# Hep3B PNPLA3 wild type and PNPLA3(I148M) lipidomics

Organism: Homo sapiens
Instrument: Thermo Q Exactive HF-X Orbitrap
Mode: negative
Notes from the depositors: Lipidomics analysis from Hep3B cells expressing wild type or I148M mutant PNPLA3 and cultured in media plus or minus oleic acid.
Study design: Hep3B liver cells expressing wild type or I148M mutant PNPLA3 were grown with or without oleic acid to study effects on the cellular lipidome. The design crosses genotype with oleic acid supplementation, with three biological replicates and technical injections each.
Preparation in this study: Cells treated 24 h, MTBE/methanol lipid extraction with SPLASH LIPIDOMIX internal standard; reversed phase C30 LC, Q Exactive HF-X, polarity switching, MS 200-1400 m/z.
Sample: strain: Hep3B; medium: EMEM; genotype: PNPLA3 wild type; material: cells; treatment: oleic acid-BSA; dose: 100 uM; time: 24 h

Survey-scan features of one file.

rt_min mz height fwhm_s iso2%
0.72 210.8836 5.1e4 35 -
0.72 212.8813 3.9e4 31 -
0.87 452.9224 2.5e5 7 -
0.87 306.9189 1.1e5 4 -
0.87 231.9917 1.0e5 6 -
0.87 264.9341 9.9e4 4 -
0.87 238.9313 9.6e4 4 -
0.87 332.9215 8.1e4 3 -
0.87 217.9760 8.0e4 5 -
0.87 510.8807 8.0e4 5 -
0.87 374.9062 7.3e4 4 -
0.87 279.9176 6.4e4 6 -
0.87 442.8933 6.0e4 5 -
0.87 578.8683 5.1e4 10 -
0.87 400.9089 4.7e4 6 -
0.87 646.8559 4.2e4 7 -
0.87 308.9156 3.9e4 4 -
0.88 328.9792 3.3e5 6 9
0.88 226.9655 2.2e5 7 12
0.88 520.9096 2.1e5 6 -
0.88 588.8973 1.8e5 7 -
0.88 242.9432 1.6e5 13 -
0.88 656.8848 1.1e5 7 -
0.88 202.9283 1.0e5 5 -
0.88 294.9532 1.0e5 5 -
0.88 724.8725 7.3e4 7 -
0.88 310.9308 6.8e4 11 -
0.88 369.0436 6.1e4 7 -
0.88 362.9409 5.8e4 7 -
0.88 234.9339 5.4e4 4 -
0.88 468.8962 5.3e4 4 -
0.88 604.8713 5.1e4 5 -
0.88 536.8836 4.8e4 8 -
0.88 672.8587 4.7e4 5 -
0.88 298.9427 4.7e4 7 -
0.88 792.8602 4.6e4 7 -
0.88 312.0948 4.2e4 11 -
0.88 860.8469 3.8e4 7 -
0.88 225.0164 3.6e4 10 -
0.90 248.9019 1.3e5 9 -
0.90 249.0224 3.9e4 7 -
0.93 219.8781 5.6e4 10 -
0.93 251.0957 3.7e4 7 -
0.94 227.0709 3.3e5 7 -
0.94 333.1130 9.0e4 10 -
0.94 222.8777 8.8e4 10 -
0.94 351.1236 7.0e4 5 -
0.94 220.8770 6.3e4 11 -
0.94 216.8791 5.1e4 10 -
0.94 439.1549 4.3e4 8 -
0.94 228.1600 3.9e4 6 -
0.94 238.0717 3.8e4 5 -
0.96 447.1340 2.2e5 6 5
0.96 411.1600 1.8e5 10 4
0.96 211.0971 1.1e5 7 -
0.96 517.2017 9.5e4 9 -
0.96 922.4808 6.5e4 11 20
0.96 543.0729 6.4e4 9 -
0.96 623.2437 4.6e4 8 -
0.96 305.0817 4.6e4 4 -
0.96 218.8774 4.0e4 7 -
0.96 221.8783 3.9e4 10 -
0.96 224.8797 3.8e4 11 -
0.98 242.1758 2.2e5 7 -
0.98 419.1110 7.0e4 11 -
0.98 525.1528 5.3e4 10 -
0.98 582.8801 4.0e4 10 -
0.99 285.0767 6.3e4 8 -
0.99 473.1814 4.5e4 7 -
1.02 295.1549 1.2e5 9 -
1.04 213.0552 5.8e4 14 -
1.09 433.1401 3.3e5 7 5
1.09 224.8031 3.7e4 14 -
1.10 423.1635 9.7e4 8 -
1.10 401.1791 3.8e4 6 -
1.12 212.8813 7.9e4 13 -
1.13 210.8835 1.3e5 13 -
1.13 310.1738 4.6e4 9 -
1.16 236.1050 7.1e4 10 -
1.16 239.0668 3.9e4 6 -
1.18 293.1757 3.3e5 9 -
1.18 297.1527 2.8e5 6 6
1.18 221.1543 5.0e4 10 -
1.19 239.1285 2.3e5 8 -
1.21 242.0819 2.5e5 8 -
1.21 356.0750 6.0e4 9 -
1.21 236.1414 4.2e4 9 -
1.24 387.2863 2.2e5 8 -
1.24 308.0749 7.2e4 8 -
1.34 388.1553 1.4e5 13 -
1.34 502.1483 6.6e4 13 -
1.34 293.1394 6.2e4 11 -
1.36 433.1401 2.7e5 6 -
1.36 353.2002 2.5e5 7 5
1.39 397.2262 1.1e5 9 -
1.40 280.1552 4.1e4 11 -
1.42 389.1586 3.8e4 13 -
1.45 352.8534 1.9e5 3 -
1.45 348.8590 1.8e5 3 -
1.45 660.7091 1.7e5 3 -
1.45 232.9309 7.4e4 4 -
1.45 299.9189 7.0e4 7 -
1.45 222.8778 6.8e4 6 -
1.45 441.2523 6.8e4 9 -
1.45 220.8770 4.1e4 9 -
1.52 233.1543 4.8e4 11 -
1.55 586.3149 3.7e4 9 -
1.56 498.2624 7.0e4 7 -
1.56 619.2884 4.7e4 5 -
1.60 481.2569 4.6e4 8 -
1.60 315.2538 3.7e4 18 -
1.63 353.2002 3.5e5 6 4
1.63 346.1447 7.3e4 11 -
1.63 415.3175 6.3e4 8 -
1.63 221.1542 5.3e4 10 -
1.71 397.2262 2.1e5 7 2
1.72 433.1806 4.2e4 14 -
1.74 512.2990 1.2e5 9 6
1.75 441.2524 9.9e4 6 -
1.75 391.2852 9.5e4 11 -
1.77 557.2882 5.1e4 7 -
1.79 339.1996 1.7e5 26 -
1.79 485.2788 5.7e4 6 -
1.80 612.3304 5.8e4 11 11
1.80 405.1856 5.6e4 12 -
1.82 524.2779 3.2e5 7 4
1.85 250.1445 9.7e4 10 -
1.86 588.3303 1.3e5 10 8
1.91 450.2623 7.8e4 13 -
1.91 478.2936 5.8e4 8 -
1.93 564.3303 8.6e4 17 -
1.94 552.2730 5.0e4 6 -
1.96 476.2779 5.5e4 8 -
2.02 210.8834 2.1e5 4 -
2.02 232.9306 2.1e5 5 -
2.02 207.9305 1.9e5 4 -
2.02 233.9300 1.8e5 4 -
2.02 212.8811 1.4e5 4 -
2.02 299.9187 1.2e5 4 -
2.02 362.8751 6.8e4 4 -
2.02 526.2934 6.0e4 6 -
2.04 597.3045 5.0e4 5 -
2.05 528.2729 4.3e4 7 -
2.09 483.2725 7.5e4 7 -
2.10 526.3147 1.3e5 10 5
2.13 264.1604 1.3e5 16 -
2.15 337.2053 1.8e5 6 -
2.20 597.3044 4.8e4 6 -
2.21 502.2936 3.8e4 8 -
2.24 552.3304 4.8e4 10 -
2.34 590.3462 4.9e4 17 -
2.35 381.2315 1.1e5 7 -
2.43 699.3809 7.1e4 6 -
2.46 473.2822 2.5e5 6 -
2.49 210.9686 7.6e4 61 -
2.49 425.2576 7.1e4 6 -
2.55 608.3178 1.7e5 11 -
2.55 469.2834 4.8e4 5 -
2.57 676.3048 5.6e4 10 -
2.57 540.5578 4.0e4 7 -
2.58 255.2328 6.3e4 16 -
2.58 670.2885 5.1e4 7 -
2.60 1035.6631 4.8e4 5 -
2.61 520.2650 6.0e4 5 -
2.61 257.2119 4.0e4 4 -
2.61 540.0924 3.9e4 9 -
2.63 321.2101 1.7e5 6 -
2.63 214.4107 9.8e4 19 -
2.63 275.0760 8.9e4 35 -
2.63 401.0820 7.1e4 7 -
2.64 515.2623 1.1e5 11 -
2.64 212.9643 5.8e4 22 -
2.64 264.9342 4.2e4 29 -
2.64 344.9787 3.8e4 23 -
2.66 447.2748 4.8e4 13 -
2.67 232.9861 2.1e5 26 -
2.67 359.0706 4.0e4 23 -
2.69 256.9547 4.8e4 19 -
2.70 512.3624 7.9e4 11 -
2.70 777.3514 5.4e4 8 -
2.70 573.1354 5.1e4 11 -
2.70 574.4203 4.0e4 6 -
2.70 703.3482 3.7e4 9 -
2.72 271.0157 2.0e5 25 -
2.73 641.3772 2.4e5 11 -
2.73 634.3333 6.9e4 13 -
2.73 709.3647 6.9e4 9 -
2.73 387.1026 4.1e4 20 -
2.73 301.0997 3.7e4 69 -
2.75 506.3246 3.5e5 11 -
2.75 262.0746 4.4e4 47 -
2.75 430.0683 4.3e4 17 -
2.75 407.1685 4.0e4 14 -
2.75 215.1284 3.8e4 7 -
2.75 297.0589 3.7e4 68 -
2.76 299.9187 1.7e5 19 -
2.76 553.3246 1.3e5 6 -
2.76 441.2465 8.3e4 16 -
2.76 288.2926 7.5e4 13 -
2.76 214.4052 4.7e4 6 -
2.76 376.0674 4.5e4 89 -
2.76 442.2780 4.0e4 7 -
2.76 302.8307 3.7e4 8 -
2.78 492.2657 4.5e4 12 -
2.80 384.9350 9.8e4 32 -
2.80 348.9537 5.3e4 21 -
2.80 281.2484 5.2e4 8 -
2.81 546.2812 8.9e4 8 -
2.83 491.2622 1.4e5 13 -
2.84 423.2747 5.3e4 13 -
2.88 339.2324 5.0e4 12 -
2.91 222.8777 3.7e4 60 -
2.94 301.2170 6.0e4 11 -
3.04 524.3354 1.5e5 12 -
3.10 436.2830 1.3e5 8 -
3.12 599.3201 2.8e5 6 6
3.16 526.3513 1.2e5 13 9
3.19 438.2991 4.8e4 8 -
3.21 494.3249 4.0e4 13 -
3.24 271.2278 1.0e5 7 -
3.26 466.2936 1.3e5 7 5
3.26 537.3196 4.0e4 7 -
3.26 462.2989 3.8e4 9 -
3.32 552.3671 3.7e4 12 18
3.48 327.2327 1.0e5 12 -
3.72 353.1424 5.0e4 14 -
3.76 253.2169 9.6e4 13 -
3.78 384.9350 2.0e5 31 -
3.78 303.2327 1.9e5 10 -
3.79 368.9612 6.3e4 24 -
3.79 348.9537 4.8e4 24 -
3.81 694.4298 8.5e4 24 -
3.81 443.2623 5.8e4 15 -
3.82 375.2749 5.6e4 11 -
3.87 231.9852 3.9e4 27 -
3.91 720.4458 1.1e5 19 -
3.91 262.9757 3.9e4 8 -
3.96 214.4070 8.5e4 8 -
3.96 568.6127 6.0e4 11 -
3.96 256.9548 4.1e4 25 -
3.97 698.3193 7.4e4 11 -
3.97 721.4490 5.3e4 17 -
3.97 568.1077 4.9e4 17 -
3.97 297.2432 4.4e4 21 -
3.97 840.3107 4.0e4 15 -
3.97 572.3315 3.8e4 11 -
3.99 636.3492 3.4e5 11 -
3.99 704.3371 9.4e4 10 -
3.99 283.2643 7.8e4 8 -
3.99 207.0881 7.7e4 15 -
3.99 513.2849 5.8e4 14 -
3.99 407.1683 4.5e4 17 -
3.99 239.0921 4.0e4 18 -
4.00 1091.7243 6.8e4 10 -
4.00 772.3234 5.9e4 11 -
4.02 329.2482 9.5e4 5 -
4.02 568.1201 5.2e4 11 -
4.02 564.4323 4.7e4 13 -
4.02 236.1050 4.7e4 13 -
4.02 902.2807 4.6e4 11 -
4.02 834.2941 4.5e4 16 -
4.02 1003.6734 4.1e4 6 -
4.02 766.3068 3.9e4 12 -
4.04 293.1756 1.8e5 10 -
4.04 548.2968 1.3e5 7 -
4.04 429.2822 1.2e5 11 -
4.04 391.2619 1.2e5 9 -
4.04 719.5638 1.2e5 4 -
4.04 473.2822 1.1e5 6 -
4.04 455.2819 1.0e5 12 -
4.04 264.9341 7.1e4 30 -
4.04 393.2589 4.0e4 13 -
4.05 279.2328 1.0e5 6 -
4.05 214.4109 8.0e4 7 -
4.05 313.2382 6.0e4 21 -
4.05 632.3930 4.6e4 22 -
4.05 221.1541 4.3e4 16 -
4.05 616.2836 4.2e4 8 -
4.05 215.1284 4.0e4 19 -
4.05 455.3183 4.0e4 11 -
4.05 227.0920 3.9e4 24 -
4.05 500.2070 3.9e4 5 -
4.05 418.2811 3.7e4 5 -
4.07 344.9788 4.5e4 31 -
4.07 300.9749 4.3e4 7 -
4.07 243.1597 4.1e4 16 -
4.08 534.3558 4.7e4 13 -
4.08 280.9829 3.8e4 31 -
4.10 271.0158 1.8e5 45 -
4.10 299.9188 7.6e4 14 -
4.10 348.9539 4.7e4 15 -
4.14 210.9687 6.4e4 64 -
4.16 506.3248 3.5e5 8 -
4.17 297.0590 3.8e4 29 -
4.30 828.4053 4.9e4 17 -
4.52 582.3775 7.5e4 13 10
4.75 552.3669 8.8e4 15 -
4.75 214.4109 5.6e4 5 -
4.79 464.3143 1.8e5 9 -
4.92 582.3775 1.3e5 14 8
4.92 554.3826 8.2e4 16 -
4.94 466.3302 4.7e4 11 -
4.95 299.2590 5.3e4 7 -
4.97 299.9188 2.9e5 4 -
4.97 222.8777 2.7e5 4 -
4.97 233.9300 2.7e5 4 -
4.97 229.9368 2.3e5 6 -
4.97 207.9306 2.0e5 4 -
4.97 220.8770 1.8e5 4 -
4.97 219.8781 1.5e5 4 -
4.97 210.8835 1.5e5 4 -
4.97 216.8791 1.4e5 4 -
4.97 212.8813 1.3e5 4 -
4.97 224.8798 1.1e5 4 -
4.97 362.8753 1.0e5 4 -
4.97 221.8783 9.5e4 4 -
4.97 218.8774 9.1e4 4 -
4.97 804.5758 7.0e4 4 -
4.97 202.9282 5.8e4 4 -
4.97 245.9832 4.5e4 7 -
4.97 285.9082 4.3e4 6 -
5.17 635.4164 7.3e4 7 -
5.26 355.1581 9.0e4 13 -
5.27 255.2327 1.7e5 7 -
5.27 400.1556 5.2e4 11 -
5.27 371.1530 4.9e4 6 -
5.34 212.9787 3.4e5 41 -
5.34 473.2823 1.9e5 16 -
5.34 758.5875 6.8e4 19 -
5.34 214.4139 5.8e4 6 -
5.34 385.9384 5.6e4 18 -
5.35 409.3111 7.0e4 17 -
5.35 311.2226 5.0e4 19 -
5.35 344.9788 5.0e4 22 -
5.35 204.9700 4.2e4 15 -
5.35 581.1381 4.1e4 7 -
5.35 767.6238 3.9e4 6 -
5.35 211.0971 3.7e4 17 -
5.37 816.6068 1.2e5 18 -
5.37 221.1542 7.4e4 15 -
5.37 248.8887 4.5e4 16 -
5.37 407.1687 4.2e4 20 -
5.38 508.8756 1.2e5 14 -
5.38 226.9655 7.4e4 13 -
5.38 424.9112 6.8e4 13 -
5.38 761.6021 5.7e4 8 -
5.38 283.1914 5.1e4 14 -
5.38 269.2121 4.8e4 19 -
5.38 796.6375 3.7e4 12 -
5.40 481.3321 2.2e5 13 -
5.40 840.6212 1.1e5 17 -
5.40 766.6209 7.9e4 13 -
5.40 474.2857 7.0e4 16 -
5.40 203.0596 6.8e4 15 -
5.40 329.2332 5.6e4 16 -
5.40 248.9451 4.3e4 8 -
5.40 831.6468 4.1e4 6 -
5.40 215.1284 3.8e4 19 -
5.40 215.0921 3.7e4 9 -
5.40 274.9767 3.7e4 21 -
5.41 582.8801 1.4e5 16 -
5.41 462.8795 5.5e4 18 -
5.41 686.8380 4.5e4 18 -
5.41 624.8683 4.5e4 16 -
5.41 466.8993 4.4e4 12 -
5.43 829.5923 8.5e4 16 -
5.43 313.2383 7.0e4 19 -
5.43 716.6162 6.5e4 16 -
5.43 295.2275 6.1e4 18 -
5.43 394.8914 5.9e4 11 -
5.43 723.6252 5.9e4 14 -
5.43 462.3221 4.8e4 15 -
5.43 277.1444 4.8e4 9 -
5.44 743.5945 2.2e5 13 -
5.44 426.1713 1.5e5 13 -
5.44 210.8835 9.3e4 20 -
5.44 530.8668 9.2e4 8 -
5.44 430.9291 7.7e4 14 -
5.44 356.9239 7.6e4 11 -
5.44 459.1286 7.4e4 4 -
5.44 981.8602 7.0e4 8 -
5.44 482.3355 6.9e4 13 -
5.44 236.1051 6.8e4 16 -
5.44 348.9538 6.2e4 14 -
5.44 242.1759 6.0e4 15 -
5.44 644.8510 5.6e4 17 -
5.44 841.6229 5.2e4 12 -
5.44 262.0747 5.0e4 16 -
5.44 699.6048 5.0e4 13 -
5.44 778.5946 4.8e4 11 -
5.44 536.8844 4.7e4 12 -
5.44 271.2278 4.5e4 18 -
5.44 791.6131 4.5e4 21 -
5.44 302.8323 4.4e4 15 -
5.44 489.2773 4.3e4 13 -
5.46 271.0158 3.5e5 16 -
5.46 293.1757 3.3e5 15 -
5.46 563.5040 2.6e5 7 -
5.46 446.9054 2.5e5 12 -
5.46 242.9432 2.3e5 16 -
